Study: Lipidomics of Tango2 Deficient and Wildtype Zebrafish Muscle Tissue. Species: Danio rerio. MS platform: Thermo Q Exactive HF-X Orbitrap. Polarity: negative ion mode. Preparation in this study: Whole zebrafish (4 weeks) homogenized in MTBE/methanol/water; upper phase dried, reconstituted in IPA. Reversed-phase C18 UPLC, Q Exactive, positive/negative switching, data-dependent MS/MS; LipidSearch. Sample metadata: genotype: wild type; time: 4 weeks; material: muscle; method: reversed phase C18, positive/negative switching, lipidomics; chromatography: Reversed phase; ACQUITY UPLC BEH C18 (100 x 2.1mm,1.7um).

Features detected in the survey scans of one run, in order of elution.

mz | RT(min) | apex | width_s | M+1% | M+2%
874.694 | 13.35 | 2.5e6 | 5 | 61 | 48
591.610 | 13.35 | 1.1e6 | 28 | - | -
1417.920 | 13.35 | 1.1e6 | 23 | 75 | -
875.844 | 13.35 | 8.3e5 | 8 | 51 | -
710.667 | 13.35 | 8.2e5 | 9 | - | -
857.836 | 13.35 | 7.5e5 | 17 | 61 | -
1011.770 | 13.35 | 7.2e5 | 8 | - | -
920.693 | 13.35 | 4.8e5 | 11 | - | -
985.752 | 13.35 | 3.7e5 | 7 | - | -
864.518 | 13.35 | 3.6e5 | 11 | - | -
247.000 | 13.35 | 2.6e5 | 112 | - | -
496.103 | 13.35 | 2.5e5 | 42 | - | -
599.051 | 13.35 | 2.2e5 | 12 | - | -
870.697 | 13.37 | 1.9e6 | 11 | 49 | 14
868.728 | 13.37 | 1.4e6 | 11 | 57 | -
1014.790 | 13.37 | 7.4e5 | 15 | 71 | -
842.720 | 13.37 | 5.1e5 | 11 | - | -
947.709 | 13.37 | 4.3e5 | 9 | - | -
390.871 | 13.37 | 3.2e5 | 15 | - | -
353.200 | 13.37 | 2.8e5 | 52 | - | -
449.005 | 13.37 | 2.5e5 | 12 | - | -
240.990 | 13.37 | 2.4e5 | 31 | - | -
499.020 | 13.37 | 2.1e5 | 21 | - | -
804.578 | 13.39 | 1.5e6 | 79 | - | -
1465.914 | 13.39 | 1.1e6 | 20 | 78 | -
563.578 | 13.39 | 4.8e5 | 25 | - | -
851.566 | 13.39 | 4.7e5 | 15 | - | -
676.665 | 13.39 | 3.0e5 | 5 | - | -
803.569 | 13.39 | 2.5e5 | 13 | - | -
222.830 | 13.39 | 2.3e5 | 12 | - | -
1666.967 | 13.39 | 2.3e5 | 13 | - | -
359.013 | 13.39 | 2.0e5 | 8 | - | -
871.850 | 13.42 | 8.0e5 | 8 | 73 | -
988.779 | 13.42 | 6.0e5 | 5 | 67 | -
873.867 | 13.42 | 5.6e5 | 11 | - | -
1515.932 | 13.42 | 4.8e5 | 19 | 95 | -
261.775 | 13.42 | 3.0e5 | 62 | - | -
332.113 | 13.42 | 2.4e5 | 32 | - | -
331.000 | 13.42 | 1.8e5 | 5 | - | -
1493.951 | 13.44 | 1.8e6 | 34 | 105 | -
